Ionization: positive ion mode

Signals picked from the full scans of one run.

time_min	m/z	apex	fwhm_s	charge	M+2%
2.39	579.978	2.7e3	2	3	-
2.39	521.524	2.6e3	3	-	-
2.40	529.024	2.7e3	2	-	-
2.40	692.042	7.4e3	2	3	-
2.40	437.761	3.0e3	3	-	-
2.41	122.097	4.7e3	2	-	-
2.41	257.979	4.4e3	4	-	-
2.41	201.100	3.8e3	2	-	-
2.41	521.283	3.1e3	2	2	-
2.41	590.299	4.8e3	2	-	-
2.41	590.049	4.0e3	2	2	-
2.41	472.925	3.2e3	2	3	-
2.42	676.339	1.3e4	3	-	-
2.42	112.978	1.1e4	115	-	-
2.42	442.559	6.9e3	2	3	-
2.42	239.969	6.0e3	3	-	-
2.42	676.841	4.8e3	3	-	-
2.43	676.085	9.7e3	2	2	-
2.43	718.308	5.1e3	2	1	-
2.43	378.634	5.0e3	2	-	-
2.43	558.037	4.5e3	3	2	-
2.43	558.290	4.3e3	3	-	-
2.43	685.822	3.8e3	3	-	-
2.43	548.861	3.4e3	1	-	-
2.43	464.568	3.7e3	2	3	-
2.44	475.916	2.0e4	2	3	-
2.44	321.131	5.0e3	2	-	-
2.44	488.564	4.5e3	2	3	-
2.44	300.203	4.3e3	2	-	-
2.44	231.910	4.2e3	2	-	-
2.44	713.371	4.0e3	2	2	-
2.44	533.871	3.6e3	2	-	-
2.44	666.827	3.0e3	2	-	-
2.44	533.662	3.0e3	2	-	-
2.44	366.683	3.0e3	3	-	-
2.44	364.844	2.8e3	2	-	-
2.44	534.073	2.7e3	2	-	-
2.44	527.785	6.9e3	2	2	-
2.44	534.063	3.1e3	3	-	-
2.45	239.966	5.8e3	3	-	-
2.45	667.071	2.7e3	2	-	-
2.45	316.212	4.0e3	2	1	-
2.45	361.675	2.8e3	2	-	-
2.46	126.994	4.0e3	5	-	-
2.46	257.975	4.7e3	2	-	-
2.46	622.316	3.4e3	5	2	-
2.46	89.507	2.6e3	35	-	-
2.47	319.137	2.6e3	2	-	-
2.48	458.584	1.0e4	2	3	-
2.48	451.259	4.7e3	2	2	-
2.48	301.119	5.8e3	4	1	-
2.48	169.046	3.6e3	35	-	-
2.48	687.370	2.7e3	2	-	-
2.48	274.965	2.6e3	13	-	-
2.49	477.895	2.9e3	2	-	-
2.49	384.772	9.3e3	2	2	-
2.50	174.021	1.5e4	3	-	-
2.50	760.881	1.3e4	3	2	-
2.50	128.019	1.2e4	101	-	-
2.50	532.887	4.3e3	3	3	-
2.50	213.983	3.5e3	3	-	-
2.50	399.922	3.2e3	3	2	-
2.50	400.172	2.8e3	2	-	-
2.50	779.858	5.8e3	3	2	-
2.50	514.918	4.4e3	1	3	-
2.50	771.868	4.3e3	2	2	-
2.50	507.593	3.4e3	3	-	-
2.51	139.018	8.3e3	115	-	-
2.51	239.969	5.7e3	3	1	-
2.52	88.953	2.0e4	2	-	-
2.52	198.941	1.6e4	1	-	-
2.52	88.023	1.0e4	2	-	-
2.52	231.908	7.7e3	57	-	-
2.52	100.112	6.6e3	2	-	-
2.52	120.080	6.5e3	3	-	-
2.52	101.950	5.5e3	22	-	-
2.52	77.038	5.2e3	3	-	-
2.52	167.012	1.8e4	111	-	-
2.52	585.375	7.5e3	2	1	-
2.52	380.220	4.1e3	2	-	-
2.52	391.721	3.1e3	2	2	-
2.53	255.945	1.4e4	45	-	-
2.53	765.368	7.2e3	2	2	-
2.53	392.676	6.9e3	2	2	-
2.53	523.234	6.5e3	2	3	-
2.53	392.927	5.5e3	2	-	-
2.54	295.129	9.1e3	2	1	-
2.54	396.872	6.1e3	2	-	-
2.54	89.506	2.9e3	78	-	-
2.54	397.211	4.0e3	2	-	-
2.54	263.138	3.3e3	3	-	-
2.55	130.158	7.5e3	3	-	-
2.55	560.253	5.4e3	2	3	-
2.55	820.906	4.5e3	2	2	-
2.55	416.219	2.8e3	3	3	-
2.56	588.774	3.3e3	2	-	-
2.56	588.525	3.1e3	2	2	-
2.56	365.156	6.3e3	2	1	-
2.57	347.219	2.7e3	2	-	-
2.58	463.910	8.6e3	2	3	-
2.58	372.220	4.2e3	4	2	-
2.58	547.758	3.1e3	2	2	-
2.58	154.004	3.0e3	107	-	-
2.58	239.966	5.8e3	5	-	-
2.58	358.197	5.4e3	2	-	-
2.59	559.356	3.7e3	2	-	-
2.59	282.907	2.7e3	15	-	-
2.59	236.070	3.2e3	4	-	-
2.60	363.165	2.9e3	2	-	-
2.60	660.773	5.8e3	2	-	-
2.60	660.919	5.1e3	2	-	-
2.60	770.735	4.6e3	2	3	-
2.60	770.569	4.5e3	2	3	-
2.60	715.641	4.4e3	2	-	-
2.60	661.061	3.4e3	2	-	-
2.60	792.075	3.2e3	2	-	-
2.61	710.365	1.7e4	2	-	-
2.61	621.449	1.2e4	3	-	-
2.61	621.318	1.1e4	3	-	-
2.61	710.509	1.1e4	2	-	-
2.61	709.649	1.0e4	2	1	-
2.61	621.572	9.3e3	2	-	-
2.61	993.504	7.9e3	2	1	-
2.61	993.705	6.8e3	2	-	-
2.61	834.411	6.8e3	2	3	-
2.61	827.754	6.7e3	2	-	-
2.61	715.357	6.1e3	2	-	-
2.61	993.304	5.7e3	2	1	-
2.61	993.905	4.9e3	3	-	-
2.61	715.497	4.7e3	2	-	-
2.61	834.247	4.6e3	3	3	-
2.61	715.212	4.1e3	2	-	-
2.61	621.819	3.9e3	2	-	-
2.61	621.073	3.9e3	2	-	-
2.61	660.627	3.9e3	3	-	-
2.61	455.511	3.5e3	2	3	-
2.61	678.928	3.4e3	2	-	-
2.61	994.102	3.2e3	2	-	-
2.61	578.429	3.2e3	2	-	-
2.61	679.067	3.1e3	2	-	-
2.61	679.218	2.9e3	2	-	-
2.61	627.997	2.8e3	2	-	-
2.61	452.727	2.6e3	3	-	-
2.61	671.778	1.2e4	2	2	-
2.61	621.195	9.1e3	3	2	-
2.61	460.837	8.8e3	2	3	-
2.61	229.133	7.3e3	1	-	-
2.61	442.863	6.5e3	2	3	-
2.61	663.793	5.6e3	3	2	-
2.61	336.393	4.8e3	2	2	-
2.61	435.537	3.6e3	1	3	-
2.61	690.749	3.6e3	2	2	-
2.61	682.768	3.2e3	2	2	-
2.61	516.793	3.1e3	2	-	-
2.61	345.881	2.8e3	2	-	-
2.61	305.160	2.7e3	3	-	-
2.61	661.210	2.7e3	3	-	-
2.62	399.521	4.6e3	2	3	-
2.62	147.035	3.3e3	18	-	-
2.62	336.644	2.7e3	3	-	-
2.62	763.349	2.7e3	2	-	-
2.63	498.528	3.1e3	2	2	-
2.63	498.780	3.1e3	2	-	-
2.63	520.506	2.9e3	2	-	-
2.63	520.305	2.7e3	3	-	-
2.63	574.292	2.6e3	1	-	-
2.63	299.893	2.6e3	6	-	-
2.63	456.848	4.3e3	2	-	-
2.63	574.494	3.9e3	2	-	-
2.63	456.649	3.8e3	3	-	-
2.63	574.696	3.1e3	2	-	-
2.64	733.845	9.2e3	2	2	-
2.64	502.216	7.4e3	2	3	-
2.64	752.816	3.6e3	2	2	-
2.64	343.231	2.9e3	2	-	-
2.64	494.773	8.5e3	2	2	-
2.64	350.111	3.8e3	1	-	-
2.64	373.149	3.5e3	2	-	-
2.65	190.089	3.9e3	2	-	-
2.66	409.180	8.0e3	2	-	-
2.66	257.975	4.6e3	17	-	-
2.66	391.949	3.5e3	2	-	-
2.66	458.255	3.3e3	3	2	-
2.66	392.197	2.9e3	2	-	-
2.66	177.138	2.9e3	6	-	-
2.67	593.906	7.5e3	2	-	-
2.67	594.106	6.5e3	2	-	-
2.67	362.241	5.4e3	3	1	-
2.67	594.306	4.3e3	2	-	-
2.67	168.023	3.6e3	101	-	-
2.67	564.328	3.5e3	5	1	-
2.67	495.092	3.0e3	2	3	-
2.67	742.130	2.8e3	3	2	-
2.67	593.706	4.9e3	2	-	-
2.68	126.989	4.3e3	17	-	-
2.68	687.320	3.6e3	2	2	-
2.68	667.095	2.9e3	2	2	-
2.68	699.355	2.8e3	1	-	-
2.68	585.255	2.7e3	6	-	-
2.68	272.183	1.1e4	3	-	-
2.69	377.146	9.9e3	2	1	-
2.69	336.191	4.1e3	2	-	-
2.69	399.126	3.3e3	2	-	-
2.69	543.616	1.1e4	2	3	-
2.69	215.125	1.1e4	3	-	-
2.69	617.361	8.4e3	2	1	-
2.69	417.452	3.7e3	2	2	-
2.69	218.977	3.5e3	4	-	-
2.69	417.701	3.2e3	2	-	-
2.69	556.265	2.8e3	2	-	-
2.70	575.301	2.8e3	2	3	-
2.70	777.885	1.4e4	2	-	-
2.70	147.090	1.3e4	4	1	-
2.70	541.284	4.9e3	2	2	-
2.70	407.185	3.4e3	2	-	-
2.70	220.063	3.3e3	2	-	-
2.70	446.230	2.8e3	2	2	-
2.71	758.775	1.7e4	2	1	-
2.71	759.171	1.5e4	3	-	-
2.71	759.372	9.8e3	2	-	-
2.71	948.463	8.8e3	2	1	-
2.71	777.632	8.8e3	2	2	-
2.71	758.572	7.9e3	2	1	-
2.71	948.210	7.8e3	2	2	-
2.71	766.564	5.6e3	2	-	-
2.71	437.867	5.5e3	3	3	-
2.71	330.201	4.7e3	2	-	-
2.71	948.957	4.4e3	4	-	-
2.71	766.363	4.2e3	2	-	-
2.71	218.974	4.1e3	41	-	-
2.71	766.765	3.8e3	2	-	-
2.71	393.757	3.5e3	2	-	-
2.71	207.124	2.8e3	2	-	-
2.71	758.978	2.0e4	2	-	-
2.71	948.967	3.4e3	3	-	-
2.72	516.308	5.2e3	2	2	-
2.72	749.376	3.8e3	2	-	-
2.72	486.583	3.6e3	2	-	-
2.72	236.070	2.9e3	5	-	-
2.72	583.904	2.6e3	2	-	-
2.73	118.122	5.0e3	27	-	-
2.73	583.696	2.8e3	2	-	-
2.73	578.806	4.0e3	2	2	-
2.73	491.934	3.9e3	3	3	-
2.73	505.934	3.2e3	1	3	-
2.74	608.349	7.4e3	5	1	-
2.74	315.138	2.6e3	6	2	-
2.74	478.239	9.3e3	2	2	-
2.74	556.297	3.5e3	2	3	-
2.75	478.487	8.2e3	2	-	-
2.75	539.279	3.6e3	3	-	-
2.75	637.311	3.5e3	2	3	-
2.75	405.161	2.8e3	2	3	-
2.75	629.276	2.7e3	6	-	-
2.75	538.784	1.3e4	2	-	-
2.75	538.531	1.1e4	2	2	-
2.75	453.207	9.0e3	2	1	-
2.75	400.917	3.8e3	2	3	-
2.75	431.030	3.6e3	2	-	-
2.75	169.044	3.5e3	16	-	-
2.76	300.199	1.4e4	2	2	-
2.76	263.138	8.2e3	2	-	-
2.76	431.233	4.0e3	2	-	-
2.76	441.266	3.3e3	3	-	-
2.76	514.802	7.9e3	2	2	-
2.76	343.129	7.6e3	2	-	-
2.76	525.866	5.2e3	2	-	-
2.76	360.236	4.7e3	2	-	-
2.76	688.773	3.5e3	2	2	-
2.77	343.537	1.8e4	3	3	-
2.77	239.966	6.3e3	7	-	-
2.77	526.065	4.4e3	2	-	-
2.77	525.663	4.1e3	2	-	-
2.77	456.235	3.0e3	3	-	-
2.78	507.935	3.0e3	2	-	-
2.78	544.630	2.8e3	2	-	-
2.78	397.227	7.4e3	3	2	-
2.79	248.223	1.3e4	2	1	-
2.79	442.925	6.5e3	2	-	-
2.79	882.563	3.5e3	2	1	-
2.79	441.786	5.4e3	2	2	-
2.79	245.138	4.9e3	2	-	-
2.79	451.213	4.4e3	2	-	-
2.79	487.270	3.6e3	1	2	-
2.79	294.862	2.9e3	2	-	-
2.79	663.884	2.6e3	2	2	-
2.80	236.999	4.1e3	110	-	-
2.80	325.187	3.2e3	2	-	-
2.80	555.361	3.2e3	2	-	-
2.80	446.258	3.1e3	3	-	-
2.81	462.254	1.3e4	2	-	-
2.81	652.375	1.1e4	5	1	-
2.81	443.269	8.2e3	2	3	-
2.81	250.605	4.0e3	2	-	-
2.81	337.154	3.2e3	6	2	-
2.81	673.307	3.0e3	5	-	-
2.82	215.092	4.7e3	30	-	-
2.82	273.095	4.6e3	3	-	-
2.82	340.160	2.9e3	5	2	-
2.83	123.040	1.1e4	119	-	-
2.83	169.044	3.3e3	6	-	-
2.84	459.279	1.9e4	2	1	-
2.84	497.233	8.0e3	2	1	-
2.85	257.161	5.1e3	3	-	-
2.85	147.035	3.3e3	68	-	-
2.85	612.672	2.7e3	3	3	-
2.86	359.163	3.0e3	6	2	-
2.86	730.080	2.7e3	2	3	-
2.87	696.400	1.2e4	5	1	-
2.87	362.174	4.7e3	6	2	-
2.87	433.940	4.6e3	2	2	-
2.87	434.193	4.6e3	2	-	-
2.87	594.614	3.8e3	2	3	-
2.87	578.589	2.9e3	2	3	-
2.87	523.933	1.4e4	2	3	-
2.87	501.604	5.9e3	2	3	-
2.87	257.975	4.3e3	5	-	-
2.87	393.953	3.4e3	2	-	-
2.87	416.231	3.3e3	3	-	-
2.87	452.249	3.1e3	2	-	-
2.87	697.402	3.1e3	3	-	-
2.87	495.244	3.0e3	2	-	-
2.87	402.685	2.9e3	2	-	-
2.88	360.187	1.1e4	3	3	-
2.88	539.777	7.1e3	2	2	-
2.88	531.792	4.8e3	2	-	-
2.88	126.989	4.1e3	18	-	-
2.88	402.940	2.9e3	1	-	-
2.89	499.927	3.0e3	2	3	-
2.89	470.560	2.8e3	2	-	-
2.89	577.552	2.6e3	2	-	-
2.89	637.867	3.3e3	3	2	-
2.89	236.073	2.7e3	7	-	-
2.90	475.327	5.6e3	2	-	-
2.90	462.741	5.3e3	2	2	-
2.90	681.882	3.0e3	3	2	-
2.91	503.305	1.1e4	2	-	-
2.91	541.259	5.7e3	2	-	-
2.91	522.333	3.6e3	2	-	-
2.91	271.131	2.8e3	2	-	-
2.91	445.257	2.8e3	2	-	-
2.91	241.979	2.7e3	2	-	-
2.92	423.257	2.9e3	2	-	-
2.92	384.186	6.3e3	5	2	-
2.92	394.861	4.0e3	3	3	-
2.92	591.785	2.7e3	2	2	-
2.93	740.425	1.0e4	5	1	-
2.93	471.259	9.2e3	2	-	-
2.93	572.815	7.8e3	2	2	-
2.93	394.856	4.0e3	4	3	-
2.93	381.176	2.9e3	6	-	-
2.93	304.211	1.3e4	2	1	-
2.93	471.010	7.8e3	2	2	-
2.93	627.678	3.7e3	2	3	-
2.93	583.801	3.1e3	3	2	-
2.94	564.319	1.9e4	2	2	-
2.94	389.199	3.8e3	3	3	-
2.94	506.507	3.3e3	2	2	-
2.94	506.764	3.0e3	2	-	-
2.94	528.789	4.6e3	2	2	-
2.95	599.848	1.8e4	2	2	-
2.95	610.845	9.9e3	2	2	-
2.95	514.802	9.4e3	2	2	-
2.95	239.966	7.0e3	8	-	-
2.95	441.271	5.0e3	2	2	-
2.95	621.835	4.5e3	2	2	-
2.95	448.212	5.6e3	2	3	-
2.95	412.884	5.0e3	2	-	-
2.95	167.549	4.7e3	132	-	-
2.95	169.044	3.3e3	5	-	-
2.95	618.826	3.3e3	2	-	-
2.96	169.048	3.3e3	5	-	-
2.96	571.332	5.2e3	3	2	-
2.97	406.198	6.8e3	5	-	-
2.97	257.979	4.0e3	6	-	-
2.97	547.332	6.7e3	2	-	-
2.97	784.453	6.6e3	4	-	-
2.97	585.286	3.7e3	2	-	-
2.97	606.842	3.5e3	2	-	-
2.97	256.954	2.7e3	11	-	-
2.98	276.126	5.5e3	2	-	-
2.99	459.480	1.0e4	2	-	-
2.99	459.230	9.8e3	2	2	-
2.99	611.964	3.7e3	2	3	-
3.00	241.130	1.3e4	3	-	-
3.00	436.752	6.4e3	2	2	-
3.00	219.150	1.7e4	2	-	-
3.00	134.096	1.6e4	2	1	-
3.00	272.933	7.6e3	88	-	-
3.00	183.185	7.1e3	2	-	-
3.02	318.879	9.4e3	2	-	-
3.02	101.950	6.4e3	68	-	-
3.02	428.213	5.1e3	5	-	-
3.02	828.476	3.4e3	5	-	-
3.02	236.073	2.9e3	4	-	-
3.02	241.976	2.9e3	3	-	-
3.02	282.903	2.8e3	4	-	-
3.03	184.002	1.2e4	117	-	-
3.03	833.429	1.0e4	6	1	13
3.03	176.554	4.3e3	119	-	-
